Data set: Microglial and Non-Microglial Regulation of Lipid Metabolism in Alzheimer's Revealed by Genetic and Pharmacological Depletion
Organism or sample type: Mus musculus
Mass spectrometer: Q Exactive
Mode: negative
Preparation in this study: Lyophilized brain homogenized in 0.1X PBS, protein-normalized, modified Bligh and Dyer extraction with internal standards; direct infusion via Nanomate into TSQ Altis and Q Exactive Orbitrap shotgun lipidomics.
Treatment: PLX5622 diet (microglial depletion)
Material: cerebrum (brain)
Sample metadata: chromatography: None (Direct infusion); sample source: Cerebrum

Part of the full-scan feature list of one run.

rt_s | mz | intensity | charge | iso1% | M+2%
2 | 909.424 | 8.4e4 | 2 | 129 | -
2 | 710.949 | 7.5e4 | - | - | -
2 | 993.926 | 5.4e4 | - | - | -
3 | 785.439 | 7.9e4 | - | - | -
3 | 984.419 | 7.5e4 | - | - | -
3 | 968.425 | 7.4e4 | - | - | -
3 | 992.417 | 5.4e4 | - | - | -
5 | 753.373 | 8.2e4 | - | - | -
5 | 787.394 | 7.4e4 | - | - | -
5 | 585.451 | 7.1e4 | - | - | -
5 | 813.582 | 7.0e4 | - | - | -
5 | 726.438 | 6.3e4 | - | - | -
5 | 913.528 | 5.9e4 | - | - | -
5 | 880.505 | 5.5e4 | - | - | -
5 | 957.786 | 5.3e4 | - | - | -
5 | 795.515 | 5.3e4 | - | - | -
5 | 823.530 | 5.0e4 | - | - | -
6 | 710.372 | 8.2e4 | - | - | -
6 | 799.430 | 7.6e4 | - | - | -
6 | 703.428 | 6.6e4 | - | - | -
6 | 943.426 | 6.0e4 | - | - | -
6 | 749.529 | 8.5e4 | - | - | -
6 | 575.945 | 8.1e4 | - | - | -
7 | 866.923 | 6.5e4 | - | - | -
7 | 593.407 | 5.2e4 | - | - | -
7 | 841.927 | 7.8e4 | - | - | -
8 | 691.944 | 5.0e4 | - | - | -
8 | 855.499 | 8.3e4 | - | - | -
8 | 902.636 | 7.8e4 | - | - | -
8 | 713.993 | 6.9e4 | - | - | -
8 | 568.537 | 6.5e4 | - | - | -
9 | 862.553 | 8.5e4 | - | - | -
9 | 557.455 | 7.8e4 | - | - | -
9 | 591.476 | 5.9e4 | - | - | -
10 | 685.515 | 6.9e4 | - | - | -
10 | 639.461 | 4.7e4 | - | - | -
10 | 993.422 | 4.7e4 | - | - | -
11 | 718.440 | 7.9e4 | - | - | -
11 | 593.407 | 7.3e4 | - | - | -
11 | 623.466 | 6.6e4 | - | - | -
11 | 934.925 | 6.3e4 | - | - | -
11 | 647.464 | 5.9e4 | - | - | -
11 | 616.379 | 5.7e4 | - | - | -
12 | 620.919 | 7.9e4 | - | - | -
12 | 740.009 | 6.4e4 | - | - | -
12 | 618.447 | 6.1e4 | - | - | -
12 | 845.608 | 6.0e4 | - | - | -
12 | 802.406 | 5.4e4 | - | - | -
12 | 751.940 | 7.1e4 | - | - | -
14 | 728.511 | 7.7e4 | - | - | -
14 | 834.430 | 5.6e4 | - | - | -
14 | 867.540 | 5.5e4 | - | - | -
14 | 651.405 | 8.6e4 | - | - | -
14 | 711.436 | 8.1e4 | - | - | -
14 | 730.546 | 8.0e4 | - | - | -
14 | 844.641 | 7.9e4 | - | - | -
14 | 758.495 | 7.8e4 | - | - | -
14 | 758.387 | 7.5e4 | - | - | -
14 | 617.300 | 7.5e4 | - | - | -
14 | 870.619 | 7.1e4 | - | - | -
15 | 777.562 | 8.2e4 | - | - | -
15 | 794.568 | 7.9e4 | - | - | -
15 | 775.530 | 7.0e4 | - | - | -
15 | 657.295 | 6.8e4 | - | - | -
15 | 970.599 | 6.7e4 | - | - | -
15 | 974.552 | 6.0e4 | - | - | -
16 | 695.462 | 6.7e4 | - | - | -
16 | 974.919 | 6.1e4 | - | - | -
17 | 997.825 | 7.5e4 | - | - | -
17 | 715.410 | 7.3e4 | - | - | -
17 | 553.279 | 6.5e4 | - | - | -
17 | 567.461 | 8.6e4 | - | - | -
17 | 814.594 | 8.3e4 | - | - | -
17 | 804.574 | 8.2e4 | - | - | -
17 | 795.515 | 7.7e4 | - | - | -
17 | 711.378 | 7.6e4 | - | - | -
17 | 660.551 | 7.2e4 | - | - | -
17 | 976.421 | 6.8e4 | - | - | -
17 | 582.516 | 6.3e4 | - | - | -
17 | 710.468 | 6.2e4 | - | - | -
17 | 782.380 | 6.2e4 | - | - | -
17 | 924.926 | 6.1e4 | - | - | -
17 | 796.542 | 4.9e4 | - | - | -
18 | 560.453 | 7.5e4 | - | - | -
18 | 774.496 | 6.3e4 | - | - | -
19 | 690.386 | 7.1e4 | - | - | -
19 | 703.517 | 6.7e4 | - | - | -
19 | 959.924 | 6.6e4 | - | - | -
19 | 728.511 | 6.3e4 | - | - | -
19 | 584.416 | 5.1e4 | - | - | -
19 | 691.294 | 4.7e4 | - | - | -
19 | 907.531 | 8.5e4 | - | - | -
19 | 819.535 | 7.2e4 | - | - | -
19 | 918.489 | 6.8e4 | - | - | -
19 | 710.372 | 6.6e4 | - | - | -
19 | 585.451 | 6.3e4 | - | - | -
19 | 719.398 | 5.8e4 | - | - | -
19 | 810.943 | 5.7e4 | - | - | -
19 | 672.879 | 5.5e4 | - | - | -
19 | 710.948 | 5.4e4 | - | - | -
19 | 921.848 | 5.1e4 | - | - | -
20 | 891.922 | 7.4e4 | - | - | -
20 | 835.488 | 7.1e4 | - | - | -
20 | 568.537 | 6.4e4 | - | - | -
20 | 845.608 | 5.8e4 | - | - | -
20 | 990.923 | 5.6e4 | - | - | -
20 | 691.944 | 4.4e4 | - | - | -
21 | 566.521 | 7.7e4 | - | - | -
21 | 695.462 | 7.7e4 | - | - | -
21 | 768.544 | 7.6e4 | - | - | -
21 | 809.612 | 7.6e4 | - | - | -
21 | 801.545 | 7.5e4 | - | - | -
21 | 593.407 | 7.2e4 | - | - | -
21 | 758.495 | 7.1e4 | - | - | -
21 | 747.495 | 7.0e4 | - | - | -
21 | 613.409 | 6.2e4 | - | - | -
21 | 799.536 | 6.0e4 | - | - | -
21 | 850.520 | 5.9e4 | - | - | -
21 | 829.461 | 5.4e4 | - | - | -
21 | 644.385 | 5.3e4 | - | - | -
21 | 781.518 | 8.2e4 | - | - | -
22 | 704.404 | 8.0e4 | - | - | -
22 | 623.596 | 7.7e4 | - | - | -
22 | 976.421 | 7.4e4 | - | - | -
22 | 557.455 | 6.3e4 | - | - | -
22 | 830.589 | 6.0e4 | - | - | -
22 | 823.529 | 5.4e4 | - | - | -
22 | 867.539 | 5.2e4 | - | - | -
22 | 617.300 | 5.2e4 | - | - | -
22 | 993.925 | 4.7e4 | - | - | -
22 | 666.441 | 4.6e4 | - | - | -
22 | 774.496 | 8.1e4 | - | - | -
22 | 838.539 | 7.9e4 | - | - | -
22 | 647.464 | 6.7e4 | - | - | -
23 | 810.437 | 4.9e4 | - | - | -
24 | 607.471 | 8.5e4 | - | - | -
24 | 776.556 | 8.4e4 | - | - | -
24 | 841.499 | 8.3e4 | - | - | -
24 | 669.456 | 7.7e4 | - | - | -
24 | 834.580 | 7.7e4 | - | - | -
24 | 877.624 | 7.6e4 | - | - | -
24 | 735.441 | 7.5e4 | - | - | -
24 | 564.534 | 7.0e4 | - | - | -
24 | 818.839 | 6.9e4 | - | - | -
24 | 685.515 | 6.8e4 | - | - | -
24 | 801.433 | 6.6e4 | - | - | -
24 | 934.422 | 6.5e4 | 2 | 95 | -
24 | 782.533 | 6.3e4 | - | - | -
24 | 606.887 | 5.1e4 | - | - | -
24 | 796.985 | 4.7e4 | - | - | -
24 | 631.419 | 4.5e4 | - | - | -
24 | 911.558 | 8.5e4 | - | - | -
24 | 712.483 | 6.6e4 | - | - | -
24 | 751.436 | 6.6e4 | - | - | -
24 | 587.319 | 6.6e4 | - | - | -
24 | 814.595 | 6.4e4 | - | - | -
24 | 571.289 | 5.7e4 | - | - | -
25 | 701.944 | 6.1e4 | - | - | -
25 | 685.444 | 6.0e4 | - | - | -
25 | 668.444 | 5.3e4 | - | - | -
26 | 861.231 | 6.0e4 | - | - | -
26 | 768.437 | 5.9e4 | - | - | -
26 | 909.424 | 5.1e4 | - | - | -
26 | 705.407 | 7.5e4 | - | - | -
26 | 959.421 | 7.0e4 | - | - | -
26 | 893.428 | 5.8e4 | - | - | -
26 | 575.315 | 5.3e4 | - | - | -
26 | 610.450 | 5.2e4 | - | - | -
26 | 703.428 | 4.4e4 | - | - | -
27 | 785.489 | 5.8e4 | - | - | -
27 | 712.986 | 5.6e4 | - | - | -
27 | 616.379 | 3.6e4 | - | - | -
28 | 584.416 | 5.8e4 | - | - | -
28 | 765.524 | 5.8e4 | - | - | -
28 | 821.854 | 5.2e4 | - | - | -
28 | 635.448 | 5.0e4 | - | - | -
28 | 710.444 | 8.5e4 | - | - | -
28 | 691.944 | 6.6e4 | - | - | -
28 | 600.944 | 6.2e4 | - | - | -
28 | 679.358 | 5.8e4 | - | - | -
28 | 664.426 | 5.3e4 | - | - | -
28 | 703.516 | 4.9e4 | - | - | -
29 | 734.970 | 6.1e4 | - | - | -
30 | 880.608 | 5.8e4 | - | - | -
30 | 795.515 | 4.5e4 | - | - | -
30 | 739.380 | 4.2e4 | - | - | -
31 | 614.463 | 7.2e4 | - | - | -
31 | 733.483 | 6.8e4 | - | - | -
31 | 877.624 | 6.7e4 | - | - | -
31 | 666.297 | 5.5e4 | - | - | -
31 | 943.801 | 5.3e4 | - | - | -
31 | 838.442 | 4.5e4 | - | - | -
31 | 575.316 | 4.0e4 | - | - | -
31 | 797.514 | 3.4e4 | - | - | -
31 | 829.461 | 8.0e4 | - | - | -
31 | 835.563 | 7.4e4 | - | - | -
31 | 796.483 | 5.8e4 | - | - | -
31 | 972.832 | 5.3e4 | - | - | -
31 | 801.433 | 5.1e4 | - | - | -
31 | 819.535 | 4.8e4 | - | - | -
